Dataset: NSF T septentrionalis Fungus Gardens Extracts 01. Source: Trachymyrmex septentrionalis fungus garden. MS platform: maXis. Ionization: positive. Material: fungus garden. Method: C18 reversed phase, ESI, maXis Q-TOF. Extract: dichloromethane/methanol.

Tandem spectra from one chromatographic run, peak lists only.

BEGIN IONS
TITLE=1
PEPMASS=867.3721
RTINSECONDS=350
437.2046 4
453.1675 100
454.1707 25
455.1702 19
456.1823 5
500.6118 4
562.5861 3
688.9585 3
723.0440 3
867.3657 3
END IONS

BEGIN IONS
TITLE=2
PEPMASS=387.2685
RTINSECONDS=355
177.0198 12
229.0737 13
234.1364 18
240.0575 11
264.8944 10
265.1561 50
326.2744 13
331.1303 18
331.2276 10
387.2731 100
END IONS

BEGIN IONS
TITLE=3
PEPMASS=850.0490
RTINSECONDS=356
377.7769 9
393.4133 10
415.2034 10
433.1219 10
437.1942 100
438.1992 26
609.0253 8
612.9985 10
678.9673 8
807.9968 63
END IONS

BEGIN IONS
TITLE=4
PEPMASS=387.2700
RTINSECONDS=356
208.1173 8
228.0371 12
240.9165 12
265.1566 23
266.1613 8
284.1755 8
286.9466 8
355.1463 8
368.9917 8
387.2717 100
END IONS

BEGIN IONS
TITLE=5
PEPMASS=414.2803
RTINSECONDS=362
194.1262 13
200.1048 16
225.0246 16
232.9944 15
237.1292 100
281.0878 11
315.1723 64
316.1766 20
331.2042 13
370.8012 10
END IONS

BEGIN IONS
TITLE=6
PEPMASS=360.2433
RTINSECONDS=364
265.2346 29
270.1493 19
278.1974 66
295.1555 36
299.2512 34
326.9879 32
344.2187 20
344.8986 29
358.1820 17
360.2403 100
END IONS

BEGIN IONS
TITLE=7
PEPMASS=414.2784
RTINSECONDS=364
223.0312 8
237.1286 100
238.1291 28
257.0117 10
283.0433 15
315.1747 64
316.1761 20
319.3091 7
321.1724 10
374.8589 11
END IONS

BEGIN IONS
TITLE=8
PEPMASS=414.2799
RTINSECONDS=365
180.0848 10
180.0999 10
191.9974 9
237.1273 100
238.1314 28
250.0130 9
268.0595 12
283.0765 9
315.1708 40
316.1928 11
END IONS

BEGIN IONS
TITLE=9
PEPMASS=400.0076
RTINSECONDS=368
173.0295 16
174.0495 17
193.1006 20
200.0450 20
201.0454 42
202.0565 15
231.9400 15
233.0208 100
234.0286 28
320.8934 14
END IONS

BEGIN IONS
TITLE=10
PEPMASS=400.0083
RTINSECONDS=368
165.9776 16
200.0441 17
201.0570 14
204.9987 12
206.0063 9
219.0049 15
233.0178 100
234.0183 23
340.2865 13
382.2993 10
END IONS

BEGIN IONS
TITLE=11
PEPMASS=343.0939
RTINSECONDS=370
172.9409 14
206.0076 13
218.0142 11
234.0020 11
235.0052 18
243.0046 9
261.0173 100
264.9105 10
282.2704 12
305.1175 12
END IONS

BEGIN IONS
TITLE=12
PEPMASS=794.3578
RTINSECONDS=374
293.2078 15
297.1957 12
325.1365 11
352.2192 10
353.2289 10
427.1647 10
674.2988 18
734.3368 63
735.3441 13
794.3514 100
END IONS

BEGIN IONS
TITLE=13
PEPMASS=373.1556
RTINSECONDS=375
233.0112 15
241.1539 13
310.1447 23
319.1284 28
335.1545 40
337.1341 47
343.0811 20
353.1837 21
355.1425 100
373.1571 33
END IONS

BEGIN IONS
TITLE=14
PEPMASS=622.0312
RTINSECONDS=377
312.1739 7
325.1405 38
326.1523 10
330.7806 7
375.1979 11
421.1952 8
542.0052 8
558.0180 14
565.3152 7
622.0312 100
END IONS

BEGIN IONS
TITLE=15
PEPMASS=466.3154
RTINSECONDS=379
210.8989 19
219.0289 20
242.1325 15
268.1102 14
271.0958 17
308.9328 17
324.2057 100
350.1820 40
369.2283 18
397.2847 14
END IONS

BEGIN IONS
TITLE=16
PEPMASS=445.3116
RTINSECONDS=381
220.9845 6
273.1728 5
315.9345 6
317.9321 6
329.1896 5
350.1917 8
362.1810 14
363.1918 12
386.1139 6
445.3128 100
END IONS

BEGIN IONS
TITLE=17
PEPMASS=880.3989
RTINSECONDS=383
325.8258 23
355.3350 16
470.9312 15
478.9268 16
689.0253 20
694.6570 17
784.9603 14
820.3873 33
821.3707 39
880.3973 100
END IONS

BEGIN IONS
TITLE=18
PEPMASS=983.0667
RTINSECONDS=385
401.1501 17
422.6968 13
502.2972 17
506.2996 12
532.1718 17
712.6887 15
790.5943 15
871.0062 17
922.0092 100
923.0522 16
END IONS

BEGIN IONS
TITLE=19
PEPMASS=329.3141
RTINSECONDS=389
245.1291 8
268.2626 100
269.2679 31
283.2857 7
296.1918 5
311.3254 4
END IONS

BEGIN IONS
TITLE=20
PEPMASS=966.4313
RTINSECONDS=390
347.2685 12
349.2196 11
415.1391 11
471.2609 9
632.9953 10
685.3511 11
692.5087 10
753.4492 13
906.3939 27
966.4297 100
END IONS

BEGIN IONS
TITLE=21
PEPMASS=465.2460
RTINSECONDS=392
191.0859 5
191.1394 6
206.0103 6
216.8607 5
244.8442 7
251.1234 4
367.2624 37
368.2600 4
385.3006 6
465.2487 100
END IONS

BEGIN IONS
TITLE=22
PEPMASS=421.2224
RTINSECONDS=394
230.0571 9
254.1211 8
320.7436 11
332.9387 7
341.2669 100
342.2656 20
362.8815 9
367.1388 9
381.1556 4
383.1649 8
END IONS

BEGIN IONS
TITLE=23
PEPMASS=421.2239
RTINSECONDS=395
205.1296 10
275.2027 9
301.1948 7
302.2227 8
321.1909 8
333.2401 13
340.1695 8
341.2677 100
343.2756 10
401.1816 6
END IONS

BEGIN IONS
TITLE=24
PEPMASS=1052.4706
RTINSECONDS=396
239.0476 8
357.0720 8
431.2866 10
495.2742 8
872.4230 8
916.0310 8
992.4536 13
993.4426 9
997.4363 8
1052.4672 100
END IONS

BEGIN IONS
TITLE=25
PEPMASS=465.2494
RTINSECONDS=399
193.1630 7
237.2466 10
320.9868 6
328.8918 7
385.2905 100
386.2978 27
411.0878 6
420.2778 7
435.1101 7
465.2501 37
END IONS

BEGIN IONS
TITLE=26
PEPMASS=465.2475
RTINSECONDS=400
215.1491 8
252.8807 7
263.9540 7
280.9164 8
286.9896 8
369.3147 6
385.2909 65
386.2967 6
409.8225 7
465.2500 100
END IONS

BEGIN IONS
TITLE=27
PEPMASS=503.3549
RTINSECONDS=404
203.0035 6
225.1411 5
228.1347 7
236.9020 7
257.9322 6
282.1496 6
354.9699 6
388.2996 5
422.7302 6
503.3542 100
END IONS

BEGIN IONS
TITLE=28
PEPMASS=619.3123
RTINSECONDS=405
207.1063 9
209.1292 8
346.1289 8
365.1296 9
369.1862 9
371.8505 7
449.1929 10
483.7679 7
617.2070 9
619.3085 100
END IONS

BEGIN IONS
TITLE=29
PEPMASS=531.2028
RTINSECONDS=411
267.0862 10
268.0948 7
285.0997 19
303.1097 16
401.2551 5
413.1491 34
451.3421 5
495.2248 61
496.2330 19
531.2034 100
END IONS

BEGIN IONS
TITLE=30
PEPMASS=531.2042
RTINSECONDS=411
185.0155 12
222.9856 9
285.1031 31
303.1151 9
369.1608 10
413.1432 50
451.3336 36
495.2255 98
496.2238 10
531.2022 100
END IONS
